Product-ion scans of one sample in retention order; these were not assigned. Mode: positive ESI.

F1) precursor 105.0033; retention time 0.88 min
84.0061:1
86.9559:1
86.9927:23
93.0113:3
105.0033:100

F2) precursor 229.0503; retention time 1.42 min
84.9597:20
155.0021:16
173.0123:63
186.9902:15
190.9853:26
201.0068:76
205.0009:39
219.0174:100
220.9961:15
229.0511:55

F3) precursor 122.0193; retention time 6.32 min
78.9972:4
80.9451:1
94.0652:1
97.0077:32
99.0032:5
104.0088:2
105.0335:1
116.9662:11
120.0237:1
122.0193:100

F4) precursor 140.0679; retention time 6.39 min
74.0967:19
80.9452:10
94.0651:4
98.9552:3
111.9684:3
116.9658:100
129.9792:2
140.0684:34

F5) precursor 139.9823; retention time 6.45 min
74.0967:3
80.9452:11
94.0652:4
98.9552:4
111.9684:3
116.9659:100
122.0601:3
129.9791:2
139.9821:40

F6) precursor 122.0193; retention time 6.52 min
70.0129:4
78.9974:4
79.0181:23
88.0233:13
97.0077:33
99.0034:4
104.0087:2
116.9663:12
120.0239:2
122.0194:100

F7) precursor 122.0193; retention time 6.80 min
78.9973:4
79.0181:5
88.0233:4
94.0651:1
97.0077:31
99.0033:4
104.0086:2
116.9662:10
120.0239:2
122.0194:100

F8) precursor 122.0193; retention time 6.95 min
78.9974:4
80.9304:1
80.9452:1
94.0651:1
97.0077:31
99.0034:4
104.0085:2
116.9663:10
120.0237:2
122.0194:100

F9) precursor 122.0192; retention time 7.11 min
78.9972:5
79.0181:1
80.9304:1
94.0652:1
97.0077:31
99.0033:4
104.0086:2
116.9662:11
120.0238:2
122.0193:100

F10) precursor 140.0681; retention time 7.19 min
74.0967:24
80.9453:10
94.0652:4
98.9554:4
98.9614:3
111.9684:2
116.9660:100
116.9722:18
122.0600:3
140.0685:42

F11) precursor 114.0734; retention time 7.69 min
71.0294:6
72.9374:82
73.0471:18
86.0602:3
90.9478:64
91.0574:100
93.0367:4
96.0807:2
108.9583:31

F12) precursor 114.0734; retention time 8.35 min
71.0294:7
72.9374:14
73.0471:21
90.9478:11
91.0575:100
93.0368:4
108.9584:5

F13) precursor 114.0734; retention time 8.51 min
71.0294:8
72.9374:11
73.0471:23
79.0212:2
90.9478:8
91.0574:100
93.0367:4
108.9584:4
114.0736:4

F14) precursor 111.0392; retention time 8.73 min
79.0181:4
88.0044:100
89.0018:2
97.0096:61
98.0070:2
100.0107:2
106.0149:2

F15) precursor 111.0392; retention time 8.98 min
79.0181:4
88.0044:100
89.0020:3
93.0700:3
97.0096:60
106.0149:2

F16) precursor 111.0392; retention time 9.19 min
78.9990:2
79.0181:3
88.0044:100
89.0020:3
97.0096:61
106.0149:2

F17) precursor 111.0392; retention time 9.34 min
79.0180:3
87.0042:2
88.0043:100
89.0019:3
97.0096:57
106.0148:2

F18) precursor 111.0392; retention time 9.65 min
79.0181:2
87.0042:6
88.0044:100
89.0019:3
97.0096:56
106.0149:3

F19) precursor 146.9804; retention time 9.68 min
91.0543:31
105.9539:7
119.0493:60
119.0856:2
123.9645:100
146.9805:6

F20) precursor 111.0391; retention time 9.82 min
79.0180:2
87.0042:6
88.0043:100
89.0019:3
97.0096:58

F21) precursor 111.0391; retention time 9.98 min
78.9989:2
79.0181:2
87.0041:6
88.0043:100
89.0018:3
97.0095:59
106.0149:3

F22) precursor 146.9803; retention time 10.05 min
91.0542:26
105.9537:7
119.0492:52
119.0855:3
123.9644:100
146.9804:6

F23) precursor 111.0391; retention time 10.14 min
79.0180:3
87.0041:6
88.0043:100
89.0019:2
97.0095:59
106.0148:3

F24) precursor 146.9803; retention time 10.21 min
91.0543:24
105.9537:8
119.0492:48
119.0855:2
123.9644:100
146.9803:5

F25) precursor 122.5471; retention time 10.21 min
70.0129:16
79.0180:100
81.0700:3
88.0232:42
100.0243:10
118.0349:4

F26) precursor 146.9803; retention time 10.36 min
91.0542:22
105.9537:7
119.0492:40
119.0854:2
123.9644:100
146.9803:6

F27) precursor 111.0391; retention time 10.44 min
78.9988:2
87.0041:7
88.0043:100
89.0019:2
97.0095:58
106.0148:3

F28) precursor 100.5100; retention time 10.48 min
72.0446:3
76.9333:3
83.0493:4
83.0857:51
84.0891:5
88.0043:5
89.0020:100
97.0097:4
98.0074:72

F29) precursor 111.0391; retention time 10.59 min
87.0042:6
88.0043:100
89.0019:3
97.0096:56
106.0149:2

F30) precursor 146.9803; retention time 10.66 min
91.0542:16
105.9537:7
119.0492:33
123.9644:100
146.9803:6

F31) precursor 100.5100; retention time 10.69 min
76.9331:2
83.0492:3
83.0856:52
84.0889:4
88.0043:5
89.0020:100
97.0094:2
98.0072:81

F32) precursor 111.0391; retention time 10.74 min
87.0041:5
88.0043:100
89.0019:3
97.0096:60
106.0148:3

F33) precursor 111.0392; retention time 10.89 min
87.0042:5
88.0044:100
89.0020:3
97.0096:60
106.0148:3

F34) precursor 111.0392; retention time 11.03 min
87.0042:5
88.0043:100
89.0020:3
97.0096:59
106.0149:3

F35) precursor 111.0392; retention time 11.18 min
87.0041:5
88.0043:100
89.0019:3
97.0096:56
106.0149:2

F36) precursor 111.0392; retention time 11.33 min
87.0041:4
88.0043:100
89.0020:3
97.0096:58
106.0148:3

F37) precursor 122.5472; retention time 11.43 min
70.0129:17
79.0181:100
81.0701:3
88.0233:40
95.0856:2
100.0244:6
118.0350:2

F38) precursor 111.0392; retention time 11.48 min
87.0042:4
88.0044:100
89.0019:3
97.0096:60
106.0149:3

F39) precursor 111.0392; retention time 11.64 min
87.0042:4
88.0043:100
89.0020:4
97.0096:62
106.0148:3

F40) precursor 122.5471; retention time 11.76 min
70.0129:15
79.0181:100
81.0700:4
88.0232:47
95.0492:2
95.0856:4
100.0244:7
118.0349:3

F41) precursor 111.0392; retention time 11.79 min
87.0042:4
88.0043:100
89.0019:3
97.0096:59
106.0149:3

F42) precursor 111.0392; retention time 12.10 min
87.0042:4
88.0044:100
89.0019:3
97.0096:59
106.0149:3

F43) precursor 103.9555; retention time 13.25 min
86.0965:100
87.0440:2
87.0998:14

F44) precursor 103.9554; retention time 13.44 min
86.0965:100
87.0440:2
87.0997:15

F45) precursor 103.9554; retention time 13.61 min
86.0965:100
87.0441:4
87.0997:14

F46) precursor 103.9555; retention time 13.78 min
86.0965:100
87.0441:6
87.0998:15

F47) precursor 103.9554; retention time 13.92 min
86.0602:2
86.0965:100
87.0442:6
87.0999:15
103.9557:3

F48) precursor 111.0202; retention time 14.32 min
70.0655:2
87.0041:6
88.0043:100
89.0020:3
93.0699:6
97.0096:73
106.0147:5

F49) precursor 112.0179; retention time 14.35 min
70.0655:2
84.0446:2
88.0042:11
89.0020:100
97.0096:9
98.0073:82
107.0126:7

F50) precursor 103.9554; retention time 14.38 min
74.9096:6
86.0602:7
86.0965:100
87.0443:38
103.9553:8

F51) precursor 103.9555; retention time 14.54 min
86.0965:100
103.9554:31

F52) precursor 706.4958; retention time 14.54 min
75.9154:4
85.0369:4
237.0406:4
327.0780:84
383.1408:49
439.2014:71
495.2652:100
551.3290:27
607.3914:38
663.4532:25

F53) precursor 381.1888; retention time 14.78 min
93.0524:7
123.0421:13
129.9087:7
136.0226:7
181.0834:7
209.0792:28
223.0949:9
267.1204:9
377.4628:7
381.1912:100

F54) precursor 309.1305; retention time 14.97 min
113.0598:3
123.0811:5
125.0214:3
127.1647:3
163.0727:4
169.0478:4
221.1164:4
251.1264:5
309.1302:100

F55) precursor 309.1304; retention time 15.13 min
81.0702:4
109.1010:4
121.1013:4
123.0807:6
125.0207:5
169.0482:5
207.0996:7
221.1142:7
251.0891:5
309.1306:100

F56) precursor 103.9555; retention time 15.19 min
78.7869:85
97.4131:100

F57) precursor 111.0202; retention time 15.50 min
87.0042:3
88.0044:100
89.0019:3
97.0096:66
106.0149:4

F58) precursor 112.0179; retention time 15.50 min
88.0044:11
89.0020:100
97.0097:6
98.0073:65
100.0111:3
107.0127:3

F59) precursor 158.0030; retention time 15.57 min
75.9357:5
78.9973:8
97.0077:69
106.9920:32
112.0758:4
112.1121:5
125.0026:100
128.9508:5
134.9724:9
146.9614:5

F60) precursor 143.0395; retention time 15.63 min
70.0129:15
78.9973:4
79.0181:100
84.9598:5
88.0233:55
97.0077:35
97.0285:4
102.0130:6
118.9674:4
120.0237:83

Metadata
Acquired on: Q Exactive
Run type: blank
Method: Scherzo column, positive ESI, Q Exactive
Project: Tomato Endophyte Positive Mode
Accession: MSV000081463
